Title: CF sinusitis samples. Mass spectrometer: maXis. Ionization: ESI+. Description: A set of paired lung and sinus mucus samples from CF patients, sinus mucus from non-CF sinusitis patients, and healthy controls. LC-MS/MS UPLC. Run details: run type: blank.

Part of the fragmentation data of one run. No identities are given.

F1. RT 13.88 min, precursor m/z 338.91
296.92 100
278.91 67
258.90 55
276.86 55
245.87 54
247.90 54
267.90 53
277.90 53
247.12 52
275.41 52
338.86 52
222.97 51
260.88 51
271.05 51
260.91 50
259.89 48
97.99 48
131.01 48
251.54 48
282.39 47
297.91 46
308.81 46

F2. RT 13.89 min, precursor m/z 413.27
334.87 100
310.92 43
370.89 38
347.86 35
362.83 34
318.85 33
395.32 32
271.91 31
107.09 30
286.92 30
312.92 30
389.84 30
323.90 29
279.42 29
320.90 28
332.22 28
95.09 27
316.85 27
368.36 27
276.89 26
304.42 26
319.88 26

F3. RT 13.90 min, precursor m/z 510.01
388.89 100
424.12 80
370.88 77
371.88 77
457.82 62
415.38 59
429.87 59
400.86 58
415.86 58
449.00 56
459.97 56
410.76 52
395.99 51
390.88 50
478.51 50
469.76 49
257.12 48
418.86 47
492.41 47
328.87 45
375.90 45
425.84 44

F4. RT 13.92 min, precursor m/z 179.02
134.94 100
120.95 71
156.98 62
175.99 61
116.93 53
174.99 53
176.98 52
178.92 52
122.95 46
123.95 44
176.90 43
101.95 41
154.95 40
110.06 39
129.37 37
132.01 37
158.97 37
95.97 36
140.97 36
150.96 36
160.90 36
151.96 34

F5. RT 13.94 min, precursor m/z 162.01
105.01 100
104.94 93
116.95 87
142.99 67
135.10 65
124.97 64
102.96 63
106.97 61
118.94 55
120.95 55
130.06 55
152.95 55
88.95 53
115.97 51
157.90 50
102.01 50
133.98 46
116.93 45
155.90 42
146.09 42
134.95 37
145.95 37

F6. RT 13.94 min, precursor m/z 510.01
370.89 100
456.81 70
372.89 69
392.38 63
452.83 62
470.50 62
357.94 59
455.92 56
444.81 53
379.94 52
418.83 52
405.79 51
414.32 49
446.83 49
361.35 48
436.33 48
467.92 48
387.87 47
432.86 47
448.86 46
465.08 46
470.91 46

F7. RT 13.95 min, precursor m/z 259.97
200.93 100
236.95 99
237.95 44
238.95 35
198.92 30
254.96 28
144.00 28
235.96 27
216.93 26
219.94 25
234.94 24
235.93 24
218.94 22
195.93 19
131.98 18
176.98 18
182.93 15
200.96 14
185.94 14
199.92 14
210.92 14
110.06 13

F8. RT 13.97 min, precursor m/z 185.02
115.97 100
142.99 93
124.97 91
133.98 71
136.99 58
168.94 54
134.48 51
88.95 50
136.95 49
106.96 47
100.94 46
141.01 45
170.08 44
97.97 43
116.98 42
152.95 42
145.95 41
97.99 39
176.99 39
98.96 38
126.95 38
125.48 37

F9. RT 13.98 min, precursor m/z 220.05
122.95 100
158.97 76
154.96 75
170.97 68
174.95 68
151.93 65
178.44 65
101.95 61
140.96 61
148.96 59
175.97 59
118.92 55
159.94 55
178.93 55
204.95 54
134.94 53
123.95 52
150.91 52
177.93 51
116.93 50
165.97 50
142.93 50

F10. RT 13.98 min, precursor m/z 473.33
473.32 100
439.37 33
200.06 26
351.17 25
339.86 25
366.84 24
388.18 24
419.02 23
394.35 22
431.86 22
360.31 22
409.94 22
356.84 21
327.89 21
437.76 21
296.04 20
356.88 20
365.85 20
402.87 19
446.85 19
383.88 19
273.89 18

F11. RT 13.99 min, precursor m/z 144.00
124.97 100
97.96 52
116.93 50
115.97 48
138.95 41
133.98 40
120.94 37
118.93 33
101.95 27
134.95 9

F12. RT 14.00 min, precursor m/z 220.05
152.95 100
134.94 90
101.95 84
116.93 62
118.94 60
212.93 58
140.97 58
122.95 41
176.98 40
98.00 38
170.96 38
147.12 37
200.00 37
181.02 35
194.91 35
128.95 33
132.90 33
133.99 31
144.92 31
177.40 31
142.95 30
144.00 30
